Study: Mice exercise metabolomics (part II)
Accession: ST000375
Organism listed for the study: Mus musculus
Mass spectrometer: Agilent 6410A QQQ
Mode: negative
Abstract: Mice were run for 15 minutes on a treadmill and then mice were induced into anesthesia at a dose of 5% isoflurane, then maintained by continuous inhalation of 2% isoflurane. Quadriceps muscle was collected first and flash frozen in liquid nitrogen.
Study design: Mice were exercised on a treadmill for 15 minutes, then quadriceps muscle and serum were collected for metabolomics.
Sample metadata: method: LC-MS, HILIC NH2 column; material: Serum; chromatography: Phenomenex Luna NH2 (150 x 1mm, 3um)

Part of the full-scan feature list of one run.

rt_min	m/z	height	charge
27.42	234.928	3.2e3	-
27.44	288.915	5.9e3	-
27.45	312.913	3.1e3	-
27.45	157.128	2.3e3	-
27.49	261.067	2.1e3	-
27.54	292.898	2.3e3	-
27.57	175.049	1.6e4	-
27.57	207.076	1.1e4	-
27.60	255.238	5.1e3	-
27.60	996.011	3.9e3	-
27.62	234.931	2.7e3	-
27.67	258.926	4.3e3	-
27.67	157.128	2.2e3	-
27.69	283.270	2.8e3	-
27.70	232.933	1.7e4	-
27.70	154.952	6.1e3	-
27.70	255.240	5.2e3	-
27.74	247.048	7.1e3	-
27.74	194.914	3.0e3	-
27.77	209.938	2.2e3	-
27.79	194.910	3.1e3	-
27.84	980.016	4.8e4	1
27.84	955.972	2.2e4	1
27.85	805.987	3.8e3	1
27.85	978.978	3.4e3	-
27.95	283.273	3.0e3	-
28.02	172.962	1.1e4	-
28.02	119.035	2.8e3	-
28.02	176.048	2.3e3	-
28.04	208.942	1.5e4	-
28.04	248.975	3.5e3	-
28.04	233.928	3.0e3	-
28.07	210.936	6.7e3	-
28.07	312.911	2.6e3	1
28.09	210.940	6.3e3	-
28.09	312.915	2.8e3	-
28.09	234.930	2.6e3	-
28.10	248.981	3.7e3	-
28.12	208.939	1.5e4	-
28.14	286.918	1.1e4	-
28.14	247.050	7.5e3	-
28.15	265.156	2.9e3	-
28.19	255.242	5.3e3	-
28.20	258.925	3.7e3	-
28.22	232.933	1.6e4	-
28.24	330.922	2.3e3	-
28.25	336.904	2.8e3	1
28.29	154.952	5.6e3	-
28.32	194.910	3.3e3	-
28.34	249.044	3.4e3	1
28.34	258.929	3.3e3	-
28.37	285.108	2.3e3	-
28.39	288.914	4.8e3	-
28.47	176.052	2.4e3	-
28.52	288.917	4.0e3	-
28.54	176.049	2.5e3	-
28.55	258.928	3.5e3	-
28.57	207.077	1.0e4	-
28.57	157.129	2.6e3	-
28.57	233.932	2.5e3	-
28.60	172.966	1.1e4	-
28.60	210.940	5.8e3	-
28.65	312.910	2.7e3	-
28.70	208.942	1.4e4	-
28.74	207.073	1.1e4	-
28.80	247.046	8.7e3	1
28.97	312.913	2.7e3	1
28.97	119.034	2.7e3	-
29.00	207.075	1.1e4	-
29.00	233.930	2.4e3	-
29.02	261.059	2.4e3	-
29.07	157.126	2.3e3	-
29.09	255.240	6.2e3	1
29.12	247.048	9.0e3	1
29.12	265.152	3.6e3	-
29.15	172.965	8.8e3	-
29.15	285.108	2.3e3	-
29.17	265.156	2.8e3	1
29.19	255.237	6.1e3	-
29.20	175.048	1.9e4	-
29.25	175.051	1.9e4	-
29.25	194.914	2.9e3	-
29.27	285.104	2.6e3	1
29.29	261.063	2.5e3	-
29.32	248.980	5.1e3	-
29.32	312.917	2.2e3	-
29.32	330.924	2.1e3	-
29.34	176.053	2.4e3	-
29.34	234.930	2.3e3	-
29.40	248.977	5.3e3	-
29.45	208.940	1.2e4	-
29.45	249.042	4.0e3	-
29.45	261.060	2.8e3	-
29.47	207.073	1.2e4	-
29.47	283.269	3.0e3	-
29.49	119.036	2.4e3	-
29.54	248.974	5.2e3	-
29.54	119.033	2.5e3	-
29.59	255.236	6.8e3	-
29.59	312.911	2.5e3	-
29.60	157.128	2.6e3	-
29.64	176.047	2.3e3	-
29.65	336.900	2.2e3	1
29.70	172.964	6.8e3	-
29.74	336.903	2.2e3	-
29.79	249.040	3.8e3	-
29.84	232.929	1.1e4	-
29.84	194.911	2.7e3	-
29.85	265.152	3.0e3	-
29.87	233.928	2.2e3	-
30.00	154.952	3.9e3	-
30.02	176.049	2.4e3	-
30.04	249.041	3.9e3	1
30.04	285.104	2.9e3	-
30.05	258.925	3.5e3	1
30.07	134.901	2.1e3	-
30.09	175.047	1.9e4	-
30.15	207.078	1.2e4	-
30.17	207.073	1.3e4	-
30.29	193.058	2.1e3	-
30.30	208.939	1.2e4	-
30.32	194.910	2.7e3	-
30.45	285.106	2.8e3	-
30.49	336.903	2.3e3	-
30.50	232.928	1.1e4	-
30.50	261.062	3.2e3	-
30.57	258.924	3.2e3	-
30.67	285.104	2.7e3	1
30.74	247.046	9.6e3	-
30.89	207.072	1.3e4	-
30.92	210.935	5.6e3	-
30.94	258.925	3.1e3	-
30.94	176.048	2.7e3	-
30.94	194.909	2.2e3	-
30.95	208.938	1.2e4	-
31.02	288.910	3.0e3	-
31.04	285.102	2.7e3	-
31.04	208.074	2.2e3	-
31.09	157.127	2.6e3	1
31.10	285.106	2.8e3	-
31.12	261.060	3.0e3	-
31.14	210.938	5.3e3	-
31.14	249.040	4.8e3	-
31.14	154.953	2.8e3	-
31.22	283.267	3.1e3	-
31.24	157.126	2.6e3	-
31.29	232.927	9.7e3	1
31.29	255.236	6.3e3	1
31.29	154.950	3.2e3	-
31.42	194.908	2.2e3	-
31.52	261.058	2.9e3	-
31.55	208.937	1.1e4	-
31.69	175.045	1.9e4	-
31.72	210.934	5.3e3	-
31.97	248.975	6.8e3	-
32.12	197.810	2.2e3	-
32.14	249.039	4.7e3	-
32.17	157.125	2.6e3	-
32.24	193.056	2.2e3	-
32.32	285.103	2.9e3	-
32.34	207.072	1.3e4	-
32.34	258.923	3.1e3	-
32.35	247.044	1.0e4	-
32.35	261.059	3.3e3	-
32.37	980.017	4.8e4	1
32.37	955.972	2.9e4	-
32.37	957.970	9.8e3	1
32.37	966.001	4.2e3	1
32.42	248.981	6.5e3	-
32.42	172.966	5.5e3	-
32.42	258.930	3.1e3	-
32.42	283.274	3.1e3	-
32.44	249.046	5.0e3	-
32.44	154.955	2.8e3	-
32.47	288.918	2.7e3	-
32.47	312.917	2.1e3	-
32.49	175.052	1.8e4	-
32.49	247.050	1.1e4	-
32.49	232.934	8.4e3	-
32.49	261.065	3.3e3	-
32.49	285.111	2.8e3	-
32.55	197.811	2.2e3	-
32.84	194.908	2.1e3	-
32.85	176.047	2.4e3	-
32.92	249.039	5.2e3	-
32.92	197.810	2.1e3	-
32.94	208.075	2.1e3	-
32.97	232.927	9.1e3	-
32.97	210.934	5.0e3	-
33.25	261.062	3.0e3	-
33.30	248.975	7.1e3	-
33.42	197.810	2.3e3	-
33.52	247.044	1.1e4	-
33.52	194.908	2.1e3	-
33.60	176.049	2.4e3	-
33.65	285.103	3.3e3	-
33.84	261.059	3.6e3	-
34.05	197.809	2.2e3	-
34.12	285.105	3.1e3	-
34.85	157.128	2.6e3	-
